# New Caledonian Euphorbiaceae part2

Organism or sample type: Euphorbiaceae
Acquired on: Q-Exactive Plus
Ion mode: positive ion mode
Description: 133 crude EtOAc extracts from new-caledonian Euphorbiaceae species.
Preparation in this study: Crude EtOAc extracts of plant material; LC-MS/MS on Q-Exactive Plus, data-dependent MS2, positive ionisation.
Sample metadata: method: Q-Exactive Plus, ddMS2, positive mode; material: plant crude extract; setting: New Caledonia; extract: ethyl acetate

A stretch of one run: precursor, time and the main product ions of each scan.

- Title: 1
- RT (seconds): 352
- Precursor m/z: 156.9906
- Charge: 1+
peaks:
74.9381 31
78.9976 5
92.9485 9
97.0080 11
106.9922 30
115.9643 100
125.0026 32
133.9747 17

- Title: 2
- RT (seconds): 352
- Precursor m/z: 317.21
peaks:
222.1538 19
230.0049 23
255.7269 21
270.0233 20
296.2773 20
317.2086 100

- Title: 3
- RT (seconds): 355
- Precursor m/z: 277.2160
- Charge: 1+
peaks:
55.0550 12
57.0705 18
67.0548 21
69.0703 24
71.0861 17
79.0547 30
81.0703 42
91.0546 16
93.0702 58
95.0495 15
95.0859 32
105.0702 15
107.0858 48
109.1013 16
119.0855 14
121.1011 28
133.1010 8
135.1170 30
149.1324 14
151.1117 8
235.1691 100
277.2159 16

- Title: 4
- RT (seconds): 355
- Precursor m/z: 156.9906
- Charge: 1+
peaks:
74.9380 31
78.9975 5
92.9484 10
97.0079 9
106.9922 29
115.9642 100
125.0026 31
133.9746 16

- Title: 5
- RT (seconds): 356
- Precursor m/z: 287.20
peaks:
58.0658 16
117.9598 15
118.9677 41
183.9242 3
195.8335 3
201.0547 12
202.0576 4
212.8795 6
217.8862 5
222.8638 7
230.8898 5
235.8733 5
235.8952 58
236.8949 4
240.8741 34
263.8886 5
276.9075 3
287.1977 100

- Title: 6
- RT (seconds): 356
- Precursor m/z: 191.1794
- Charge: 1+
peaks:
55.0549 7
57.0705 6
67.0548 6
69.0705 26
79.0546 6
81.0704 13
83.0861 17
93.0703 22
95.0859 73
97.1015 8
105.9633 13
107.0859 45
109.1015 61
121.1013 72
123.1167 9
135.1169 86
136.1200 6
147.1168 8
149.1324 42
163.0280 14
173.1324 8
191.1794 100

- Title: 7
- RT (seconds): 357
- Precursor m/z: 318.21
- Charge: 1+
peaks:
57.0704 92
109.1010 100
153.8877 90
192.9668 96
243.2132 82

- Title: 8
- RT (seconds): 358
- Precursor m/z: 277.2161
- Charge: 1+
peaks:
55.0549 28
57.0706 25
67.0548 73
69.0705 62
79.0548 58
81.0340 53
81.0704 76
91.0546 31
93.0703 100
95.0495 60
95.0858 46
105.0703 33
107.0857 68
109.1014 36
119.0856 33
121.1013 33
133.1011 34
147.1169 31
151.1117 33
165.1274 23
235.1694 30
277.2156 41

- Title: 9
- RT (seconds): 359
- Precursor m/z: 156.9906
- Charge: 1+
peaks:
74.9381 28
78.9975 5
92.9485 9
97.0079 8
106.9922 25
115.9642 100
125.0026 26
133.9746 17

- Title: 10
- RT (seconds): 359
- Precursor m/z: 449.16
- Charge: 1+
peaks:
55.0274 18
63.9613 20
113.0862 18
138.1481 20
161.0105 31
175.0271 39
189.0414 100
403.1230 75
421.1374 33
441.5386 21

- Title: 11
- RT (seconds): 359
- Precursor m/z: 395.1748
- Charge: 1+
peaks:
57.0705 2
96.0812 2
98.0967 100
99.1002 4
182.1537 16
294.0906 2
311.1167 53
312.1192 5
322.3098 3
395.1758 2

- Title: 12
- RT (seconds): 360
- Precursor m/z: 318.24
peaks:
117.0603 4
169.9614 4
199.1338 5
248.7380 5
260.2653 4
318.2408 100

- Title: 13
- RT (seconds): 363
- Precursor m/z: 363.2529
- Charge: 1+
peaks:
81.0705 30
91.0547 36
93.0703 21
95.0860 38
107.0859 49
109.1014 22
111.0808 16
119.0858 15
121.1013 35
123.1170 13
133.1012 18
135.0805 100
135.1166 15
137.0960 16
139.0752 20
149.0963 23
149.1325 35
153.0912 26
161.1323 19
253.0747 14
256.2634 16
285.2210 16

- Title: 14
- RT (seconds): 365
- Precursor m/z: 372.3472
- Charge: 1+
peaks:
57.0705 2
91.0579 2
268.2634 3
283.2627 100
284.2663 11
310.3101 20
311.3132 8
354.3371 3

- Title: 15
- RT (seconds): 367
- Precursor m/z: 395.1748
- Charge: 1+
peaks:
57.0705 3
96.0812 2
98.0967 100
99.1000 5
182.1539 16
293.1065 2
294.0908 2
311.1169 56
312.1193 6
395.1734 3

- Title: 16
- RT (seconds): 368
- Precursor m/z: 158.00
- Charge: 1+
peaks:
55.9351 6
57.0706 3
74.9381 36
75.9360 2
76.9335 23
78.9975 15
92.9485 10
94.9439 7
95.0493 2
97.0080 24
102.0916 10
106.9922 79
115.9643 100
116.9606 5
116.9681 2
117.9597 68
125.0026 83
128.9508 10
133.9747 16
135.9453 3
135.9700 11
146.9612 2

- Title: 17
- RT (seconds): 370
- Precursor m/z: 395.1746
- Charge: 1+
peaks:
57.0704 3
85.0650 2
96.0811 2
98.0967 100
99.1001 3
182.1538 15
294.0916 2
311.1168 53
312.1195 4

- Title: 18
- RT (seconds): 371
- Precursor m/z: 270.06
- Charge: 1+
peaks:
57.0706 3
116.9846 98
131.0003 47
134.9949 8
140.9846 7
142.9998 22
144.9790 9
145.0156 9
146.9950 4
155.0000 11
155.0364 7
158.9950 96
161.0106 19
162.9898 8
173.0105 41
174.9900 47
177.0054 11
189.0042 13
229.0363 3
247.0473 100
248.0492 9
265.0584 22

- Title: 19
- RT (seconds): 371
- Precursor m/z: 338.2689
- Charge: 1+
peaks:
57.0706 12
60.0450 11
67.0549 28
69.0705 32
81.0704 48
83.0859 13
93.0702 15
95.0860 28
97.1016 17
107.0859 11
109.1015 16
121.1014 39
128.1432 19
139.1116 61
261.2209 19
278.2480 24
292.2630 18
296.2584 100
297.2611 14
310.2739 48
320.2583 17
338.2677 25

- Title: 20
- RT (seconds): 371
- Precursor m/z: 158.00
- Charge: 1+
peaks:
55.9351 7
57.0705 3
74.9380 37
75.9360 2
76.9335 23
78.9975 14
92.9484 13
94.9439 7
97.0079 23
102.0916 10
106.9922 71
115.9642 100
116.9604 4
116.9676 3
117.9596 71
125.0026 74
128.9508 7
133.9746 15
135.9455 4
135.9700 12
146.9613 2

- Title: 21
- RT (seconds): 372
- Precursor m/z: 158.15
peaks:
55.9351 8
57.0706 3
74.9381 5
75.9360 2
76.9335 31
78.9975 16
94.9439 9
97.0079 25
102.0916 12
106.9922 81
115.9643 10
116.9617 5
116.9679 5
117.9596 100
125.0025 89
128.9508 10
130.0076 2
134.9710 2
135.9454 5
135.9700 16
146.9610 3
158.1538 27

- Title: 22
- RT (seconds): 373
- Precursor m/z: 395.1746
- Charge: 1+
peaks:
57.0705 3
98.0967 100
99.0999 4
182.1537 17
294.0896 3
311.1167 46
312.1216 4
395.1740 2

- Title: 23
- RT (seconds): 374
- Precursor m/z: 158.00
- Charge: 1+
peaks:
55.9351 5
57.0705 3
74.9380 36
75.9358 2
76.9334 23
78.9975 11
92.9485 12
94.9439 6
97.0079 19
102.0916 10
106.9922 57
115.9642 100
116.9606 4
116.9680 2
117.9596 73
125.0025 61
128.9509 6
133.9746 18
135.9453 3
135.9699 12
146.9615 2

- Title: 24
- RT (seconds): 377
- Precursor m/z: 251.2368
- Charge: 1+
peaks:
55.0548 14
57.0342 39
57.0706 39
67.0548 42
69.0705 30
71.0861 33
73.0473 26
81.0704 62
83.0860 19
91.0578 29
93.0703 11
95.0859 100
97.1015 15
107.0857 11
109.1014 50
121.1013 18
135.1167 9
151.1481 9
169.1585 55
204.9281 22
229.0742 14
251.2375 11

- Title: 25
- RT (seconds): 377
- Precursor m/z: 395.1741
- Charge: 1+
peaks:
57.0705 2
64.0685 8
96.0811 3
98.0967 100
99.1002 3
174.9906 4
182.1538 16
189.0054 8
191.0010 3
294.0911 2
311.1169 52
312.1206 6
395.1728 4

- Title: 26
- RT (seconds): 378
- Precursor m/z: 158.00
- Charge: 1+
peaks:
55.9351 6
57.0705 3
74.9380 35
76.9334 23
78.9975 10
92.9484 11
94.9438 7
95.0495 2
97.0079 18
102.0916 10
106.9922 53
115.9642 100
116.9618 5
116.9678 2
117.9596 68
125.0025 61
128.9507 7
133.9746 17
135.9455 3
135.9699 11

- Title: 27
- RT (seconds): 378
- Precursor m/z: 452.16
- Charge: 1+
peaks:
57.0706 4
109.1018 4
135.8746 3
160.9742 27
162.9898 100
178.9847 45
181.0005 89
189.0992 3
199.0119 4
218.2445 3
231.0533 5
233.0661 4
249.2221 4
301.1201 4
331.1783 4

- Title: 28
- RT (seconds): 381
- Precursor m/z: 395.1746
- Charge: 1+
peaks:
57.0704 3
96.0812 3
98.0967 100
99.1001 3
182.1538 15
311.1168 49
312.1195 5
395.1740 2

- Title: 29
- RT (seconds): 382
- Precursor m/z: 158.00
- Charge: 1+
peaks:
55.9351 5
57.0706 2
74.9380 35
75.9360 2
76.9335 23
78.9975 8
92.9485 12
94.9439 7
95.0495 2
97.0079 15
102.0916 10
106.9922 48
115.9642 100
116.9617 4
116.9681 3
117.9596 73
125.0026 50
128.9507 6
133.9746 17
134.9711 2
135.9455 3
135.9700 13

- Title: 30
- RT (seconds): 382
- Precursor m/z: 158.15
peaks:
55.9351 7
57.0705 3
74.9381 5
75.9358 3
76.9335 32
78.9975 11
94.9439 10
95.0494 3
97.0079 18
102.0916 12
106.9922 63
115.9643 10
116.9605 6
116.9693 4
117.9596 100
118.9676 2
125.0026 61
128.9508 8
135.9455 4
135.9700 17
146.9615 3
158.1538 30

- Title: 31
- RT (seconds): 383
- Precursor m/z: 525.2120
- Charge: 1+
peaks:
164.0466 32
192.0420 20
199.0756 25
203.0698 16
206.0572 100
217.0494 17
217.0855 25
227.0703 19
229.0859 20
231.0650 70
244.1092 41
245.0802 52
246.0883 83
262.1194 79
263.1263 39
275.1276 16
423.1435 39
451.1384 42
452.1461 19
489.1885 26
507.2009 84
508.2047 18

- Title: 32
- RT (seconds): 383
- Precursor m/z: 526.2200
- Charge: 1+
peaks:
164.0469 31
192.0416 27
199.0753 25
206.0571 100
207.0615 28
217.0500 23
217.0853 24
226.0990 18
229.0861 21
231.0647 77
232.0681 20
244.1091 46
245.0806 59
246.0881 89
247.0930 25
262.1196 72
263.1258 54
423.1442 31
451.1376 36
452.1430 25
507.2004 52
508.2034 52

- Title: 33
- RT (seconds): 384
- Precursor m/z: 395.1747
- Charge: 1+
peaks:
85.0653 2
96.0812 3
98.0967 100
99.1001 4
182.1538 17
311.1169 52
312.1192 5
395.1738 2

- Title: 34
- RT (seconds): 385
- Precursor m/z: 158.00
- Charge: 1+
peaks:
55.9351 4
57.0705 3
74.9380 37
75.9358 2
76.9334 23
78.9975 9
92.9484 11
94.9438 7
95.0494 2
97.0079 13
102.0916 10
106.9921 43
115.9642 100
116.9606 5
116.9679 2
117.9596 70
125.0025 46
128.9507 6
133.9746 16
134.9713 2
135.9456 3
135.9700 12

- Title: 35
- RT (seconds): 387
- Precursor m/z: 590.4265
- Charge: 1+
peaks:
57.0706 25
71.0861 44
73.0656 2
85.1018 23
87.0444 14
89.0601 100
108.0341 3
121.0650 25
131.0699 3
133.0859 38
147.0803 12
149.0960 3
157.9699 3
165.0908 9
247.2052 25
291.2316 17
492.7861 2

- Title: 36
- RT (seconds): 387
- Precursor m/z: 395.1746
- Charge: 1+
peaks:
57.0706 4
96.0810 2
98.0968 100
99.1001 4
182.1538 17
294.0900 2
311.1169 53
312.1200 5
395.1748 3

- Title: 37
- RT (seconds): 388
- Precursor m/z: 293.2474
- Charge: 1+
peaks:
57.0705 9
69.0704 10
81.0703 12
83.0859 9
93.0702 8
95.0860 25
97.1014 9
107.0858 14
109.1013 24
111.1168 8
121.1010 17
123.1169 9
135.1170 15
137.1322 9
149.1324 13
161.1326 8
163.1479 11
191.1793 100
192.1830 9
193.1949 9
217.1950 32
235.2059 9

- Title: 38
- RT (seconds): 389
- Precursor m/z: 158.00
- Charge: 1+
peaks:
55.9351 4
57.0706 3
74.9380 37
75.9359 2
76.9335 22
78.9975 6
92.9485 11
94.9438 7
97.0079 12
102.0916 10
106.9922 34
115.9642 100
116.9618 4
116.9675 2
117.9596 71
125.0026 37
128.9508 4
133.9746 16
135.9456 2
135.9700 12

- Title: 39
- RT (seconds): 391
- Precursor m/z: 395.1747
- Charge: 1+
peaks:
57.0705 3
85.0651 2
96.0812 2
98.0967 100
99.1002 4
182.1538 17
294.0908 2
311.1169 53
312.1207 5

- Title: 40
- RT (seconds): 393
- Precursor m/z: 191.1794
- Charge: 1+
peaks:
55.0548 6
57.0705 8
69.0705 19
81.0703 11
83.0860 19
93.0703 17
95.0859 66
97.1014 7
100.9912 8
105.9633 17
107.0858 37
109.1014 58
119.0014 10
121.1013 61
123.1169 8
133.1013 7
135.1168 97
136.1199 4
145.0168 3
149.1324 41
163.0278 18
191.1793 100

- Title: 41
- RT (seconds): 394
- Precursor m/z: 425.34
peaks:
69.0704 45
81.0704 69
83.0857 39
95.0858 93
97.1016 49
107.0859 77
109.1014 88
119.0856 58
121.1014 100
123.1169 39
133.1011 61
135.1171 63
145.1011 49
147.1168 52
149.1326 32
159.1168 36
161.1324 44
175.1481 77
187.1479 75
189.1642 62
201.1637 50
365.1922 54

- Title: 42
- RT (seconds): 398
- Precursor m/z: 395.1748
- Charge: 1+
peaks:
57.0705 3
96.0811 2
98.0968 100
99.0999 4
182.1538 14
294.0906 2
311.1169 51
312.1198 4
395.1738 3

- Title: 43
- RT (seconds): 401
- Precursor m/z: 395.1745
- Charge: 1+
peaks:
57.0705 4
85.0652 2
96.0811 3
98.0967 100
99.1001 3
182.1538 17
294.0898 2
311.1168 54
312.1202 6

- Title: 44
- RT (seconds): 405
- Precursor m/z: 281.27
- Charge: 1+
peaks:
55.0549 36
57.0706 33
67.0548 49
69.0705 75
81.0704 91
83.0860 66
93.0704 20
95.0859 100
97.1015 55
100.0760 22
107.0857 22
109.1014 57
114.0915 24
119.0856 18
121.1013 26
123.1169 32
133.1013 23
135.1168 22
147.1167 20
161.1324 18
245.2261 23
263.2367 20

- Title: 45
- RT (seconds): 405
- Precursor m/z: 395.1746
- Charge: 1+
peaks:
57.0706 4
85.0653 2
96.0810 2
98.0968 100
99.1000 3
182.1538 16
294.0913 3
311.1169 50
312.1190 5
395.1743 2

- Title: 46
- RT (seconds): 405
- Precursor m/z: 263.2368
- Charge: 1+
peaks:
57.0706 17
67.0548 66
69.0704 16
81.0704 100
83.0860 13
93.0703 22
95.0859 97
99.0807 12
105.0701 10
107.0859 15
109.1014 61
119.0857 12
121.1013 18
123.1169 26
133.1012 19
135.1166 11
137.1326 10
147.1168 15
149.1323 12
161.1324 13
245.2261 22
263.2362 31

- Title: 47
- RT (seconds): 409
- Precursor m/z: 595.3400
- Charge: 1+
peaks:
64.0798 7
64.0835 19
89.0602 3
480.2151 22
481.2181 7
494.2315 3
495.2409 38
496.2466 23
497.2525 2
511.2716 82
512.2748 17
513.2819 9
529.2828 100
530.2859 19
531.2985 49
532.2999 8
571.3250 2

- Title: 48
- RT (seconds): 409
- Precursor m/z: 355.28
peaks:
57.0705 2
69.0705 1
73.0472 1
81.0707 2
90.9549 1
91.0581 2
95.0860 2
113.9641 2
115.9644 6
130.9999 1
137.1544 1
139.8941 1
179.1371 1
218.8691 8
258.8637 7
276.8734 4
285.0074 1
290.8879 2
308.8997 25
309.9011 6
326.9128 2
355.2817 100

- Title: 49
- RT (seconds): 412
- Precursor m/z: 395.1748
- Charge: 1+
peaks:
57.0705 4
89.0602 3
98.0968 100
99.0999 4
182.1539 16
293.1057 2
294.0896 2
311.1169 51
312.1192 4
395.1765 3

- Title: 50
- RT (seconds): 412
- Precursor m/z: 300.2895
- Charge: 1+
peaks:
57.0706 13
62.0607 100
67.0547 3
71.0861 11
81.0704 3
83.0859 3
85.1015 7
95.0858 8
104.0710 3
109.1014 3
282.2780 5
283.2619 8
300.2876 5

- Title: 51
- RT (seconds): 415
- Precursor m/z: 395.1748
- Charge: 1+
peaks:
57.0705 5
71.0860 2
89.0603 3
96.0813 2
98.0968 100
99.0999 5
182.1539 16
294.0919 3
311.1169 50
312.1191 5
395.1724 3

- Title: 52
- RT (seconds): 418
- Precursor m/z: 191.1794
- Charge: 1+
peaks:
55.0550 6
57.0705 3
67.0548 3
69.0705 21
79.0548 4
81.0704 9
83.0861 13
93.0703 18
95.0859 60
96.0892 4
97.1016 10
107.0858 35
109.1015 34
121.1014 69
122.1047 4
123.1169 6
135.1169 56
136.1201 3
149.1326 15
163.0280 4
163.1479 3
191.1794 100

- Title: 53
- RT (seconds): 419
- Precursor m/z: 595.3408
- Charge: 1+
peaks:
63.9215 11
63.9253 10
245.0468 6
261.0784 10
262.0852 22
263.0923 7
280.0966 18
281.1045 10
294.0759 56
447.2169 7
449.2343 31
450.2411 20
451.2513 26
463.2525 10
465.2662 55
466.2676 10
467.2826 100
468.2854 21
491.2567 13
511.2713 12
531.2978 25
532.3003 6

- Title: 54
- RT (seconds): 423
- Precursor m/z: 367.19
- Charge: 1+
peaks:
116.9722 75
116.9844 26
131.0001 29
140.0002 19
143.0004 14
145.0157 33
155.0367 14
157.0159 19
158.9950 53
167.0362 15
170.9947 23
173.0107 97
174.9900 100
177.0056 57
181.0526 26
185.0106 23
187.0265 20
189.0055 100
191.0217 16
199.0264 20
203.0213 24
303.1465 14

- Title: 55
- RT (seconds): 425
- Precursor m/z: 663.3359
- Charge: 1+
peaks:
65.8840 1
89.0600 1
102.9331 1
236.0467 1
239.0866 1
266.7411 1
296.8341 1
502.5000 1
543.3864 30
544.3916 5
583.3775 1
663.3319 100

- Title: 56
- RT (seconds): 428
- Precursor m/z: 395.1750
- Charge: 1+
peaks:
57.0704 3
89.0601 4
96.0812 2
98.0968 100
99.1000 4
182.1538 13
294.0908 2
311.1169 53
312.1199 5
395.1723 3

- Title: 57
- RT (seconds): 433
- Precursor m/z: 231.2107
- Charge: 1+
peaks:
69.0704 13
81.0703 11
83.0860 7
93.0703 5
95.0858 21
105.0700 7
107.0857 13
109.1014 27
119.0857 10
121.1013 25
123.1169 20
133.1009 9
135.1167 29
137.1325 8
147.1167 17
149.1324 31
161.1324 42
162.1355 5
163.1481 5
175.1480 37
189.1636 8
231.2104 100

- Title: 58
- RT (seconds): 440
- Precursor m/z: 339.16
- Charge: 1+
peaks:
132.9956 15
144.9956 14
155.0164 12
156.9959 11
159.0113 21
167.0159 12
169.0320 16
171.0114 20
172.9903 18
173.0266 16
174.9901 12
176.9854 52
181.0316 11
183.0472 11
185.0271 16
187.0060 31
189.0057 20
191.0009 100
201.0217 18
203.0013 16
205.0166 27
227.0372 19

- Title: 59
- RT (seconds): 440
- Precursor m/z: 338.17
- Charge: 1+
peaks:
131.0003 18
143.0000 15
153.0207 13
157.0158 24
165.0210 14
167.0366 18
169.0158 21
170.9951 25
171.0314 17
172.9905 12
174.9900 58
176.9853 20
183.0313 16
185.0108 37
187.0062 16
189.0056 100
190.0089 12
191.0006 42
199.0263 20
201.0053 16
203.0209 26
225.0415 16

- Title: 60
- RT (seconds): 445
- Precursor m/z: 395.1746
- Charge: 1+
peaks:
57.0706 4
63.9001 7
69.0704 3
81.0703 3
89.0601 3
95.0859 3
96.0812 3
98.0968 100
99.1000 4
159.1164 3
182.1539 15
311.1169 48
312.1194 5
395.1734 2
